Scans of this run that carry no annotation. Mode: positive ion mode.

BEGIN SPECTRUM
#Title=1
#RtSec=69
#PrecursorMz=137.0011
m/z | rel_int
--- | ---
116.006 | 100
107.000 | 68
97.994 | 38
125.008 | 19
134.976 | 12
126.009 | 9
97.034 | 9
106.963 | 9
111.000 | 8
123.992 | 8
106.926 | 8
107.978 | 8
114.988 | 7
107.124 | 7
107.027 | 7
116.967 | 7
135.088 | 7
98.993 | 6
119.999 | 6
128.937 | 6
116.910 | 6
107.997 | 5
END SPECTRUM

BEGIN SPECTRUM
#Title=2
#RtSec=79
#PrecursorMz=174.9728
m/z | rel_int
--- | ---
107.000 | 100
116.005 | 85
97.994 | 70
146.006 | 49
174.972 | 40
137.002 | 29
117.001 | 24
147.005 | 18
107.992 | 18
125.009 | 17
156.963 | 17
138.951 | 14
140.958 | 10
138.001 | 9
163.965 | 7
98.996 | 7
129.988 | 7
149.992 | 7
137.104 | 6
155.972 | 6
117.935 | 6
124.970 | 6
159.066 | 6
107.066 | 6
109.102 | 6
149.943 | 6
161.803 | 6
119.007 | 6
END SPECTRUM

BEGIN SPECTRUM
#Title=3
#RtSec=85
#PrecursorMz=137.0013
m/z | rel_int
--- | ---
116.005 | 100
107.000 | 61
97.994 | 43
125.010 | 19
118.944 | 9
126.047 | 9
107.986 | 8
128.015 | 7
134.977 | 7
133.030 | 7
135.051 | 6
106.901 | 6
111.990 | 6
109.075 | 6
117.001 | 5
121.076 | 5
120.987 | 5
END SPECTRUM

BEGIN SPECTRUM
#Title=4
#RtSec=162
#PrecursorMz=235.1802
m/z | rel_int
--- | ---
235.180 | 100
218.972 | 5
212.964 | 5
148.111 | 3
121.102 | 3
213.037 | 3
216.974 | 3
219.133 | 3
86.097 | 3
106.963 | 2
221.102 | 2
227.065 | 2
195.947 | 2
188.037 | 2
215.080 | 2
219.037 | 2
141.058 | 2
185.939 | 2
160.999 | 2
165.037 | 2
196.992 | 2
147.020 | 2
176.128 | 2
200.947 | 2
182.097 | 2
224.060 | 2
134.941 | 2
166.921 | 2
END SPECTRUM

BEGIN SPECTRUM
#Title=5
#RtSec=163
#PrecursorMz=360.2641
m/z | rel_int
--- | ---
360.264 | 100
173.080 | 9
358.234 | 9
315.129 | 8
319.998 | 8
177.117 | 6
204.997 | 6
247.997 | 6
339.399 | 6
300.161 | 6
148.128 | 6
173.132 | 6
178.098 | 6
248.060 | 6
314.151 | 6
163.145 | 6
193.100 | 6
213.152 | 6
207.099 | 6
313.167 | 6
258.097 | 5
194.089 | 5
345.166 | 5
133.104 | 5
157.091 | 5
252.168 | 5
128.964 | 5
187.080 | 5
END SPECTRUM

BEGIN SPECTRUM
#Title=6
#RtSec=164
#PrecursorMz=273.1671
m/z | rel_int
--- | ---
273.168 | 100
195.102 | 13
222.104 | 13
218.059 | 12
129.963 | 11
216.943 | 11
241.255 | 11
258.055 | 10
130.081 | 10
194.983 | 10
230.066 | 10
189.045 | 10
252.067 | 9
252.108 | 9
145.091 | 9
198.083 | 9
241.107 | 9
174.904 | 9
193.083 | 9
248.026 | 8
112.080 | 8
194.000 | 8
257.127 | 8
121.105 | 8
176.945 | 8
242.171 | 8
251.921 | 8
126.102 | 8
END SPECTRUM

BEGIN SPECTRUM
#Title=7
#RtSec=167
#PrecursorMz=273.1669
m/z | rel_int
--- | ---
273.166 | 100
271.150 | 21
197.117 | 15
164.072 | 9
189.047 | 8
167.066 | 7
245.097 | 6
153.069 | 6
230.089 | 6
188.119 | 6
139.010 | 5
214.118 | 5
202.035 | 5
215.039 | 5
254.112 | 5
122.068 | 5
183.122 | 5
143.082 | 5
181.088 | 5
255.214 | 5
263.102 | 5
161.131 | 5
179.035 | 5
193.085 | 5
206.996 | 5
213.129 | 5
249.149 | 5
99.957 | 5
END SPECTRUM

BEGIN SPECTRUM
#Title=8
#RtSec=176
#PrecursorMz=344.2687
m/z | rel_int
--- | ---
344.269 | 100
269.231 | 9
201.159 | 8
135.115 | 7
217.167 | 7
342.257 | 7
342.163 | 6
165.098 | 6
168.099 | 6
174.139 | 6
190.088 | 6
157.102 | 6
314.387 | 6
326.255 | 6
165.972 | 6
317.181 | 6
141.099 | 5
189.128 | 5
211.051 | 5
298.150 | 5
125.093 | 5
196.123 | 5
208.123 | 5
109.099 | 5
185.017 | 5
310.254 | 5
339.168 | 5
122.105 | 5
END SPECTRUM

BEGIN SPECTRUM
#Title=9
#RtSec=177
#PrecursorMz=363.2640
m/z | rel_int
--- | ---
363.265 | 100
361.249 | 51
361.161 | 3
361.198 | 3
133.103 | 3
121.100 | 3
303.231 | 3
201.165 | 2
163.074 | 2
210.135 | 2
257.222 | 2
361.125 | 2
333.169 | 2
145.102 | 2
109.098 | 2
173.130 | 2
249.102 | 2
263.174 | 2
183.135 | 2
131.085 | 2
177.154 | 2
237.081 | 2
361.350 | 2
343.157 | 1
224.155 | 1
304.163 | 1
360.264 | 1
232.148 | 1
END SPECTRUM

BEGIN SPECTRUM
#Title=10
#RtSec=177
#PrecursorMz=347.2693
m/z | rel_int
--- | ---
347.269 | 100
345.257 | 35
345.182 | 9
189.126 | 8
345.128 | 6
187.150 | 6
345.214 | 6
269.219 | 6
171.111 | 6
201.163 | 5
203.148 | 5
193.117 | 5
231.194 | 5
331.161 | 5
313.304 | 5
161.132 | 5
270.144 | 5
305.052 | 5
121.101 | 4
303.123 | 4
341.938 | 4
175.149 | 4
245.200 | 4
271.130 | 4
310.145 | 4
320.162 | 4
328.676 | 4
344.270 | 4
END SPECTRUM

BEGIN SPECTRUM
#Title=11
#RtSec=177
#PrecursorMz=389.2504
m/z | rel_int
--- | ---
389.252 | 100
387.233 | 29
347.228 | 23
319.155 | 16
374.194 | 13
283.093 | 11
300.964 | 11
227.134 | 11
147.124 | 10
109.062 | 10
171.126 | 10
159.076 | 10
310.149 | 10
348.235 | 10
387.175 | 10
131.091 | 10
129.070 | 10
161.095 | 10
245.154 | 10
279.169 | 10
345.077 | 10
371.285 | 10
262.051 | 9
157.099 | 9
257.148 | 9
337.071 | 9
263.115 | 9
313.174 | 9
END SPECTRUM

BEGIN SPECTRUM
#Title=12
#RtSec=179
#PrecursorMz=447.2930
m/z | rel_int
--- | ---
447.293 | 100
445.269 | 11
444.324 | 7
203.106 | 6
412.284 | 5
337.258 | 5
385.185 | 5
444.255 | 5
315.662 | 4
326.147 | 4
239.114 | 4
325.185 | 4
101.051 | 4
409.180 | 4
417.221 | 4
159.118 | 4
369.249 | 4
424.749 | 4
186.050 | 4
274.141 | 4
292.105 | 3
371.159 | 3
445.173 | 3
348.284 | 3
267.179 | 3
347.260 | 3
354.069 | 3
370.270 | 3
END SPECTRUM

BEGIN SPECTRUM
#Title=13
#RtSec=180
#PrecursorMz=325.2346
m/z | rel_int
--- | ---
325.234 | 100
323.220 | 36
323.190 | 29
308.164 | 25
263.081 | 24
191.033 | 19
123.075 | 19
289.179 | 19
287.126 | 18
137.096 | 18
285.276 | 17
271.173 | 17
250.111 | 16
280.173 | 16
225.111 | 16
175.110 | 15
229.064 | 15
249.113 | 15
151.075 | 14
310.182 | 13
239.114 | 13
323.083 | 13
207.016 | 13
267.268 | 13
208.066 | 13
249.058 | 13
198.035 | 13
228.154 | 13
END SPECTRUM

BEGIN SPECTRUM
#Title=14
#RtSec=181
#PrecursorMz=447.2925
m/z | rel_int
--- | ---
447.291 | 100
369.250 | 12
347.266 | 9
445.276 | 9
412.282 | 6
367.235 | 5
445.169 | 4
389.128 | 4
444.321 | 4
427.301 | 4
370.253 | 4
369.171 | 4
240.125 | 4
411.466 | 4
445.312 | 4
348.275 | 4
139.087 | 3
183.120 | 3
348.300 | 3
409.172 | 3
430.293 | 3
240.082 | 3
410.876 | 3
292.054 | 3
195.114 | 3
335.221 | 3
414.098 | 3
444.737 | 3
END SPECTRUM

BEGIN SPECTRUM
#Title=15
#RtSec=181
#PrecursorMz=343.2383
m/z | rel_int
--- | ---
343.240 | 100
147.117 | 24
283.206 | 21
323.053 | 15
121.100 | 13
326.221 | 12
161.065 | 10
171.114 | 10
263.123 | 10
185.131 | 9
217.162 | 9
211.187 | 9
324.174 | 9
246.145 | 9
141.098 | 9
256.121 | 9
149.134 | 8
173.094 | 8
187.132 | 8
278.089 | 8
156.879 | 8
109.071 | 8
149.058 | 8
168.063 | 8
267.211 | 8
299.155 | 8
161.129 | 8
284.091 | 8
END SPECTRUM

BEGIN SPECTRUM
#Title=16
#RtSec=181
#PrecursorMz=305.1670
m/z | rel_int
--- | ---
303.183 | 100
305.163 | 55
247.120 | 23
288.163 | 23
261.131 | 16
262.147 | 13
273.135 | 13
242.118 | 12
215.098 | 12
211.146 | 10
107.082 | 10
244.135 | 10
222.107 | 10
142.134 | 10
167.035 | 10
231.137 | 10
266.035 | 10
269.236 | 10
260.131 | 9
286.085 | 9
178.133 | 9
225.200 | 9
242.165 | 9
253.101 | 9
152.117 | 9
209.114 | 8
245.175 | 8
248.127 | 8
END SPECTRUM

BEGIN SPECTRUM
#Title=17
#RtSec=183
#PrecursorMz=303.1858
m/z | rel_int
--- | ---
303.184 | 100
288.163 | 18
246.115 | 12
161.090 | 11
301.172 | 10
289.170 | 9
275.146 | 9
225.090 | 8
151.085 | 7
217.894 | 7
233.120 | 7
147.119 | 7
220.124 | 7
141.070 | 6
161.125 | 6
225.157 | 6
274.186 | 6
165.961 | 6
219.015 | 6
227.158 | 6
229.069 | 6
262.144 | 6
273.143 | 6
287.015 | 6
98.977 | 6
293.140 | 6
300.785 | 6
103.029 | 6
END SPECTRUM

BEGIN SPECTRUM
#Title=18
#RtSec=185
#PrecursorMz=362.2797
m/z | rel_int
--- | ---
362.280 | 100
330.257 | 41
274.228 | 31
360.246 | 19
321.247 | 17
345.261 | 16
317.276 | 15
354.131 | 15
344.265 | 13
194.164 | 13
289.282 | 12
211.117 | 12
304.111 | 12
222.110 | 11
187.151 | 11
119.083 | 11
121.106 | 11
243.092 | 11
172.125 | 10
314.176 | 10
318.075 | 10
158.063 | 10
106.069 | 10
261.217 | 10
326.263 | 10
171.113 | 9
207.120 | 9
255.214 | 9
END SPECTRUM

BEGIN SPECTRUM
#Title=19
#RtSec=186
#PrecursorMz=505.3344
m/z | rel_int
--- | ---
505.334 | 100
503.312 | 10
503.456 | 10
407.081 | 8
503.266 | 8
490.218 | 8
207.102 | 8
387.101 | 7
421.114 | 7
491.183 | 7
313.106 | 7
137.094 | 7
265.118 | 7
390.197 | 7
423.052 | 6
133.065 | 6
335.199 | 6
179.104 | 6
370.255 | 6
253.209 | 6
324.902 | 6
199.073 | 6
300.157 | 6
346.091 | 6
284.052 | 6
317.171 | 6
465.087 | 6
485.204 | 6
END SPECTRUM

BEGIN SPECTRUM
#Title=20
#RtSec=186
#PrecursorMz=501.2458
m/z | rel_int
--- | ---
501.245 | 100
135.079 | 30
499.276 | 30
499.155 | 29
203.112 | 29
191.150 | 27
241.175 | 27
170.035 | 26
283.117 | 26
232.137 | 25
169.102 | 24
196.096 | 24
333.129 | 24
365.087 | 24
211.088 | 23
271.163 | 23
284.143 | 23
301.130 | 23
303.806 | 23
161.105 | 22
386.037 | 22
499.341 | 22
286.085 | 22
125.097 | 21
163.069 | 21
233.175 | 21
296.133 | 21
387.136 | 21
END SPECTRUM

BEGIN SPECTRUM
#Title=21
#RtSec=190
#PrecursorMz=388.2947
m/z | rel_int
--- | ---
388.293 | 100
345.252 | 31
386.278 | 29
312.060 | 27
147.117 | 19
313.074 | 18
372.102 | 18
145.102 | 16
313.174 | 15
278.102 | 14
386.193 | 13
317.656 | 12
118.063 | 11
215.133 | 11
248.904 | 11
357.186 | 11
364.175 | 11
229.120 | 10
345.168 | 10
142.081 | 10
178.093 | 10
234.090 | 10
347.267 | 10
360.122 | 10
248.041 | 10
280.161 | 10
373.224 | 10
378.704 | 10
END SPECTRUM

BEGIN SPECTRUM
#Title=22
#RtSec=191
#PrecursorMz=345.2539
m/z | rel_int
--- | ---
345.254 | 100
343.242 | 4
273.221 | 3
285.219 | 3
133.104 | 3
205.156 | 2
135.114 | 2
159.116 | 2
175.146 | 2
177.124 | 2
147.114 | 2
286.223 | 2
189.126 | 2
255.209 | 2
123.079 | 2
161.132 | 2
251.770 | 2
298.181 | 2
332.178 | 2
167.127 | 2
169.120 | 2
316.664 | 2
315.107 | 2
171.112 | 2
201.024 | 2
226.039 | 2
173.102 | 1
165.132 | 1
END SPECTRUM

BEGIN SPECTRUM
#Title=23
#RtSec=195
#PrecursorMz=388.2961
m/z | rel_int
--- | ---
388.296 | 100
386.279 | 25
345.248 | 2
215.173 | 2
147.117 | 2
184.138 | 2
271.241 | 2
163.149 | 2
283.053 | 2
148.116 | 2
334.100 | 1
95.087 | 1
292.112 | 1
368.094 | 1
130.063 | 1
176.149 | 1
187.143 | 1
314.196 | 1
323.157 | 1
107.084 | 1
118.060 | 1
333.234 | 1
229.142 | 1
323.700 | 1
366.892 | 1
100.048 | 1
145.053 | 1
343.227 | 1
END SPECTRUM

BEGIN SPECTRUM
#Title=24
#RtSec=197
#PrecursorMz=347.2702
m/z | rel_int
--- | ---
347.267 | 100
345.254 | 88
290.146 | 17
345.091 | 13
159.043 | 11
109.069 | 11
160.119 | 11
107.089 | 11
327.245 | 11
276.138 | 11
311.177 | 11
216.097 | 11
109.096 | 10
327.090 | 10
141.110 | 10
127.021 | 10
188.157 | 10
231.028 | 10
203.145 | 9
215.141 | 9
105.069 | 9
149.096 | 9
249.058 | 9
273.218 | 9
107.006 | 9
235.130 | 9
286.176 | 9
297.007 | 9
END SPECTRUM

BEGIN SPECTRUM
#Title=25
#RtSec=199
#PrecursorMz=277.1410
m/z | rel_int
--- | ---
277.141 | 100
234.949 | 7
101.953 | 7
245.163 | 6
266.149 | 6
236.172 | 6
174.144 | 5
234.133 | 5
188.963 | 5
226.055 | 5
214.159 | 5
233.941 | 5
241.199 | 5
141.980 | 5
181.134 | 5
180.948 | 5
198.927 | 5
223.119 | 5
151.110 | 5
181.944 | 5
183.033 | 5
202.052 | 4
204.188 | 4
214.095 | 4
235.170 | 4
262.173 | 4
131.082 | 4
151.078 | 4
END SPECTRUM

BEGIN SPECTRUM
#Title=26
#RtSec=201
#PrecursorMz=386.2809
m/z | rel_int
--- | ---
386.281 | 100
271.242 | 2
145.100 | 2
203.178 | 2
133.107 | 2
215.177 | 2
161.130 | 1
173.133 | 1
201.163 | 1
163.148 | 1
116.045 | 1
229.194 | 1
175.149 | 1
309.084 | 1
147.116 | 1
118.059 | 1
123.117 | 1
119.085 | 1
159.120 | 1
107.086 | 1
187.143 | 1
383.316 | 1
357.248 | 1
109.100 | 1
345.251 | 1
131.084 | 1
173.101 | 1
121.102 | 1
END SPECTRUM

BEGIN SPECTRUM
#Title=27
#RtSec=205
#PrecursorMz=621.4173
m/z | rel_int
--- | ---
621.414 | 100
619.313 | 10
351.114 | 8
201.128 | 7
329.166 | 7
188.053 | 7
486.861 | 7
436.120 | 7
306.180 | 7
352.185 | 7
433.737 | 7
295.167 | 7
368.189 | 7
485.693 | 6
539.172 | 6
173.079 | 6
511.548 | 6
137.064 | 6
401.111 | 6
440.917 | 6
337.137 | 6
560.198 | 6
172.044 | 6
472.018 | 6
132.047 | 6
457.226 | 6
543.140 | 6
405.087 | 5
END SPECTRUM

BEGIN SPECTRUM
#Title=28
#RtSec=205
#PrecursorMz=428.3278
m/z | rel_int
--- | ---
428.326 | 100
426.313 | 39
107.086 | 15
426.174 | 11
387.106 | 11
425.237 | 11
347.270 | 9
323.110 | 8
350.149 | 8
145.103 | 8
329.249 | 8
158.098 | 8
184.046 | 8
406.185 | 8
179.048 | 8
241.150 | 8
315.178 | 8
368.319 | 7
171.117 | 7
348.100 | 7
241.069 | 7
277.175 | 7
140.079 | 7
175.146 | 7
345.117 | 7
170.092 | 7
208.132 | 7
262.112 | 7
END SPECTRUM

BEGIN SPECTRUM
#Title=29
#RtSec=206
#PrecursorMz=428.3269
m/z | rel_int
--- | ---
428.325 | 100
158.089 | 7
249.146 | 6
205.898 | 6
354.093 | 6
141.063 | 5
249.117 | 5
251.113 | 5
105.067 | 5
263.141 | 5
140.086 | 5
289.047 | 5
215.098 | 5
410.312 | 5
189.155 | 5
305.981 | 5
387.955 | 5
303.286 | 5
339.164 | 5
425.367 | 5
300.081 | 4
199.045 | 4
241.196 | 4
307.034 | 4
375.203 | 4
395.071 | 4
203.004 | 4
267.114 | 4
END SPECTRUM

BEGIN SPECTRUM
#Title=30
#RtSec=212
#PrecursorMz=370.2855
m/z | rel_int
--- | ---
370.284 | 100
355.090 | 14
293.118 | 13
339.201 | 12
347.113 | 11
289.048 | 11
249.891 | 10
367.315 | 10
285.083 | 10
290.169 | 10
345.199 | 9
120.088 | 9
199.093 | 9
350.126 | 9
368.216 | 9
330.656 | 9
291.154 | 9
120.058 | 9
138.054 | 9
262.025 | 9
327.108 | 8
203.174 | 8
314.172 | 8
332.120 | 8
353.161 | 8
100.057 | 8
215.173 | 8
179.960 | 8
END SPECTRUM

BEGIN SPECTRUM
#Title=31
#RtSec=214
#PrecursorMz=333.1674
m/z | rel_int
--- | ---
333.167 | 100
331.292 | 33
293.126 | 17
331.192 | 12
212.107 | 9
157.104 | 8
257.151 | 8
330.285 | 8
254.226 | 7
311.159 | 7
291.062 | 7
117.071 | 7
105.031 | 7
253.180 | 7
300.171 | 7
217.058 | 7
292.898 | 7
331.153 | 6
143.103 | 6
193.081 | 6
279.109 | 6
183.110 | 6
199.059 | 6
270.796 | 6
294.128 | 6
279.049 | 5
298.992 | 5
264.104 | 5
END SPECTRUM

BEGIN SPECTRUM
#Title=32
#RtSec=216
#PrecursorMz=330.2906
m/z | rel_int
--- | ---
330.291 | 100
328.273 | 3
121.107 | 1
159.116 | 1
286.890 | 1
97.067 | 1
183.084 | 1
145.103 | 1
284.055 | 1
201.074 | 1
111.115 | 1
183.181 | 1
268.120 | 1
328.174 | 1
239.216 | 1
293.119 | 1
298.236 | 1
168.993 | 1
289.075 | 1
207.105 | 1
214.981 | 1
271.196 | 1
277.213 | 1
285.170 | 1
123.117 | 1
238.726 | 1
323.217 | 1
115.013 | 1
END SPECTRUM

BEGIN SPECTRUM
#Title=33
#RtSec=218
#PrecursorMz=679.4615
m/z | rel_int
--- | ---
679.459 | 100
403.331 | 12
407.294 | 11
505.320 | 11
115.073 | 11
601.014 | 11
339.267 | 10
356.093 | 10
159.111 | 10
307.181 | 10
269.181 | 10
490.183 | 10
586.494 | 10
405.709 | 9
440.166 | 9
580.763 | 9
165.088 | 9
337.101 | 9
222.903 | 9
496.837 | 9
245.141 | 9
573.528 | 9
607.060 | 9
635.021 | 9
433.108 | 8
381.261 | 8
489.430 | 8
494.307 | 8
END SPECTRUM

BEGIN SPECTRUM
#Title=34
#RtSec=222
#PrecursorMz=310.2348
m/z | rel_int
--- | ---
310.236 | 100
255.128 | 24
308.163 | 24
237.114 | 21
215.082 | 19
293.174 | 19
233.151 | 17
271.145 | 14
275.199 | 11
295.127 | 10
230.960 | 10
293.219 | 10
294.179 | 10
209.119 | 10
226.950 | 10
276.928 | 10
295.233 | 10
301.103 | 10
304.004 | 10
105.080 | 9
153.055 | 9
248.204 | 9
251.110 | 9
286.162 | 9
220.096 | 9
308.074 | 9
260.022 | 9
142.136 | 8
END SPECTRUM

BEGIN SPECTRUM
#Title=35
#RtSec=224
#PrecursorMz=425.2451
m/z | rel_int
--- | ---
410.318 | 100
310.245 | 28
288.919 | 28
405.111 | 26
106.063 | 25
361.866 | 25
255.125 | 25
306.288 | 24
156.077 | 24
315.115 | 24
221.040 | 23
256.054 | 23
355.207 | 23
377.923 | 23
349.037 | 22
271.029 | 22
285.100 | 22
345.243 | 22
423.142 | 22
360.840 | 21
92.059 | 21
330.880 | 20
387.089 | 20
127.035 | 20
225.083 | 20
423.253 | 20
363.112 | 19
381.879 | 19
END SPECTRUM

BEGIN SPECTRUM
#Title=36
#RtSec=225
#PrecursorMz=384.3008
m/z | rel_int
--- | ---
384.300 | 100
331.131 | 13
382.276 | 11
350.306 | 10
381.261 | 9
313.203 | 8
315.146 | 8
187.145 | 7
274.084 | 7
335.877 | 7
220.987 | 7
114.069 | 7
181.051 | 7
288.243 | 7
324.948 | 6
331.195 | 6
370.388 | 6
147.114 | 6
359.703 | 6
151.051 | 6
188.119 | 6
329.365 | 6
341.250 | 6
123.040 | 6
314.885 | 6
363.161 | 6
207.105 | 6
363.203 | 6
END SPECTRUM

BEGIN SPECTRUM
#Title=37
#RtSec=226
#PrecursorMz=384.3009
m/z | rel_int
--- | ---
384.302 | 100
173.131 | 11
382.226 | 10
255.087 | 8
350.216 | 7
319.884 | 7
220.124 | 7
241.119 | 7
321.328 | 7
133.101 | 6
319.137 | 6
165.124 | 6
368.128 | 6
299.699 | 6
219.077 | 6
231.210 | 6
365.935 | 6
196.082 | 6
135.049 | 6
269.180 | 6
281.078 | 5
365.264 | 5
109.067 | 5
114.066 | 5
205.119 | 5
224.069 | 5
228.196 | 5
295.161 | 5
END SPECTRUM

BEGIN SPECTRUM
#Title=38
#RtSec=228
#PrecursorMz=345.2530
m/z | rel_int
--- | ---
345.253 | 100
269.203 | 6
157.109 | 6
199.157 | 6
187.147 | 6
163.110 | 5
231.097 | 5
305.254 | 5
197.190 | 5
240.011 | 5
283.130 | 5
171.121 | 5
241.094 | 5
247.092 | 5
296.869 | 5
314.694 | 5
343.239 | 5
314.726 | 5
321.078 | 5
115.135 | 4
307.274 | 4
328.216 | 4
141.101 | 4
173.048 | 4
301.248 | 4
312.073 | 4
125.061 | 4
149.132 | 4
END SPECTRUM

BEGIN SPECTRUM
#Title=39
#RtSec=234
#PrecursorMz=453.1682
m/z | rel_int
--- | ---
453.168 | 100
451.264 | 9
392.863 | 6
388.893 | 6
438.307 | 5
410.699 | 5
432.122 | 4
237.155 | 4
308.123 | 4
433.149 | 4
284.082 | 4
363.970 | 4
435.111 | 4
435.214 | 4
372.348 | 4
373.144 | 4
376.260 | 4
421.865 | 4
236.181 | 4
365.399 | 4
373.317 | 4
96.995 | 4
239.216 | 4
423.379 | 4
367.090 | 4
412.314 | 4
357.050 | 3
438.122 | 3
END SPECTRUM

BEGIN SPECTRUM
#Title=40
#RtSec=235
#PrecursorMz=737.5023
m/z | rel_int
--- | ---
737.500 | 100
437.195 | 20
401.171 | 12
641.538 | 11
525.338 | 10
365.193 | 10
498.315 | 10
617.648 | 10
630.925 | 10
581.472 | 9
675.996 | 9
681.399 | 9
379.894 | 9
669.049 | 9
331.072 | 9
448.800 | 9
621.259 | 9
641.700 | 9
655.930 | 9
659.881 | 9
404.823 | 8
559.802 | 8
692.050 | 8
229.156 | 8
295.191 | 8
323.146 | 8
522.281 | 8
587.390 | 8
END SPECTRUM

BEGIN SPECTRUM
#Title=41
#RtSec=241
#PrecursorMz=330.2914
m/z | rel_int
--- | ---
330.291 | 100
328.277 | 7
159.120 | 4
172.104 | 4
145.098 | 3
169.102 | 3
309.172 | 3
250.218 | 3
119.089 | 3
142.949 | 3
264.120 | 3
282.083 | 3
284.069 | 3
290.169 | 3
115.843 | 3
121.098 | 3
284.894 | 3
314.881 | 3
198.159 | 3
292.932 | 3
268.238 | 3
277.212 | 3
293.113 | 3
161.126 | 3
219.103 | 3
324.159 | 3
328.220 | 3
206.087 | 3
END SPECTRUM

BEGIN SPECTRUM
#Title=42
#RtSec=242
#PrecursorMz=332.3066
m/z | rel_int
--- | ---
332.307 | 100
330.290 | 87
201.162 | 5
273.084 | 4
137.135 | 3
253.161 | 3
230.046 | 3
307.180 | 3
321.214 | 3
206.198 | 3
294.137 | 3
313.210 | 3
180.981 | 3
191.147 | 3
195.117 | 3
303.151 | 3
205.128 | 3
257.196 | 3
147.117 | 2
111.945 | 2
241.116 | 2
288.277 | 2
292.929 | 2
109.079 | 2
243.120 | 2
107.047 | 2
119.084 | 2
172.151 | 2
END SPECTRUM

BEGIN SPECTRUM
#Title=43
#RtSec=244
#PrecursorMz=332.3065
m/z | rel_int
--- | ---
332.305 | 100
330.290 | 44
214.920 | 3
215.092 | 3
189.166 | 2
330.193 | 2
292.953 | 2
312.903 | 2
197.137 | 2
257.113 | 2
288.061 | 2
167.066 | 2
201.168 | 2
107.084 | 2
163.978 | 2
121.960 | 2
316.852 | 2
236.986 | 2
257.972 | 2
295.222 | 2
317.203 | 2
257.180 | 2
293.740 | 2
329.925 | 2
221.120 | 2
277.204 | 2
309.693 | 2
251.893 | 2
END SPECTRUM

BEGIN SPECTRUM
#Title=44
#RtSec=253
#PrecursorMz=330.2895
m/z | rel_int
--- | ---
330.289 | 100
91.101 | 10
237.885 | 9
299.912 | 9
327.245 | 8
203.177 | 8
240.054 | 8
180.058 | 8
271.042 | 8
288.139 | 8
283.000 | 7
300.999 | 7
160.106 | 7
214.013 | 7
132.031 | 7
289.164 | 7
297.213 | 7
193.956 | 7
301.144 | 7
201.165 | 7
227.145 | 7
236.049 | 7
192.142 | 6
275.094 | 6
169.120 | 6
221.073 | 6
251.164 | 6
274.216 | 6
END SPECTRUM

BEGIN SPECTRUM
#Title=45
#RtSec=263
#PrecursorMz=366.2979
m/z | rel_int
--- | ---
366.298 | 100
289.174 | 15
323.195 | 12
364.188 | 11
337.711 | 11
326.047 | 11
363.236 | 10
220.931 | 10
362.188 | 10
307.139 | 9
223.280 | 9
237.130 | 9
260.944 | 9
320.925 | 9
288.927 | 8
351.259 | 8
136.927 | 8
316.069 | 8
364.286 | 8
175.133 | 8
179.144 | 8
228.067 | 8
304.928 | 8
300.882 | 7
313.224 | 7
315.263 | 7
333.275 | 7
297.934 | 7
END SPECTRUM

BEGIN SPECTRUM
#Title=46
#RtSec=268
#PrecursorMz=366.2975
m/z | rel_int
--- | ---
366.298 | 100
364.183 | 14
307.144 | 10
228.112 | 7
331.279 | 7
357.927 | 7
299.788 | 6
286.324 | 6
291.184 | 6
359.186 | 6
257.994 | 6
338.219 | 6
147.113 | 6
154.023 | 6
324.181 | 6
323.042 | 6
344.884 | 5
296.232 | 5
351.290 | 5
364.269 | 5
140.140 | 5
209.127 | 5
248.066 | 5
281.869 | 5
287.906 | 5
295.886 | 5
347.254 | 5
186.137 | 4
END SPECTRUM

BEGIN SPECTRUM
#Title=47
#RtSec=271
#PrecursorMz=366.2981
m/z | rel_int
--- | ---
366.297 | 100
350.264 | 17
307.072 | 7
319.098 | 7
346.898 | 7
225.128 | 7
322.882 | 7
333.187 | 7
208.960 | 6
277.264 | 6
313.893 | 6
307.941 | 6
101.947 | 6
243.200 | 6
327.224 | 6
237.906 | 6
255.103 | 6
302.940 | 6
220.089 | 6
323.159 | 6
330.298 | 6
344.685 | 5
364.191 | 5
269.207 | 5
364.228 | 5
168.918 | 5
267.170 | 5
291.181 | 5
END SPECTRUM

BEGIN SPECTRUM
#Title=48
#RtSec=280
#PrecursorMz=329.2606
m/z | rel_int
--- | ---
329.258 | 100
237.222 | 13
219.212 | 12
177.165 | 11
308.990 | 9
97.991 | 8
121.100 | 8
163.148 | 8
218.197 | 8
140.107 | 8
161.138 | 8
280.044 | 8
123.075 | 8
248.051 | 7
312.257 | 7
135.114 | 7
199.140 | 7
213.170 | 7
243.033 | 7
280.951 | 7
241.122 | 7
132.066 | 7
288.977 | 7
269.236 | 6
327.210 | 6
294.255 | 6
326.198 | 6
327.251 | 6
END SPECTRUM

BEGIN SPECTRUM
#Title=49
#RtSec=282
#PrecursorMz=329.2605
m/z | rel_int
--- | ---
329.260 | 100
201.166 | 9
237.224 | 9
311.252 | 9
153.128 | 8
267.944 | 8
196.919 | 7
267.108 | 7
119.087 | 7
203.169 | 7
233.056 | 6
72.970 | 6
276.912 | 6
326.302 | 6
202.259 | 6
297.148 | 6
135.056 | 6
249.110 | 6
116.059 | 6
140.143 | 6
212.160 | 6
267.270 | 6
277.167 | 6
218.886 | 6
282.106 | 6
307.139 | 6
131.086 | 5
309.196 | 5
END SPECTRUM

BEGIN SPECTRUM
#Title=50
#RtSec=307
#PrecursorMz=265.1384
m/z | rel_int
--- | ---
265.137 | 100
263.126 | 23
156.037 | 17
147.030 | 12
263.197 | 9
155.050 | 8
130.042 | 7
235.995 | 7
243.172 | 7
128.944 | 7
182.893 | 7
135.005 | 7
232.971 | 6
184.941 | 6
209.023 | 6
245.135 | 6
76.968 | 6
135.047 | 6
227.031 | 6
237.109 | 6
193.114 | 6
229.192 | 6
180.981 | 5
182.936 | 5
245.936 | 5
105.069 | 5
198.964 | 5
121.100 | 5
END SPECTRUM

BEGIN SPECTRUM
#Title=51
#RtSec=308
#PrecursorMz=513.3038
m/z | rel_int
--- | ---
513.304 | 100
511.370 | 3
319.116 | 3
356.934 | 3
424.654 | 3
331.982 | 2
379.201 | 2
511.412 | 2
494.250 | 2
299.162 | 2
431.928 | 2
441.528 | 2
470.463 | 2
487.129 | 2
157.014 | 2
375.883 | 2
311.044 | 2
341.890 | 2
494.135 | 2
374.152 | 2
393.159 | 2
444.276 | 2
380.850 | 2
363.097 | 2
468.075 | 2
510.797 | 2
165.106 | 2
281.178 | 2
END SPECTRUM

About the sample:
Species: Cyanobacteria
Mass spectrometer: maXis
Preparation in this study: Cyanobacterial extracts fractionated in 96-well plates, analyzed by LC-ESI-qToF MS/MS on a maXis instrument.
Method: LC-ESI-qToF MS/MS, maXis
Study: Cyanobacteria
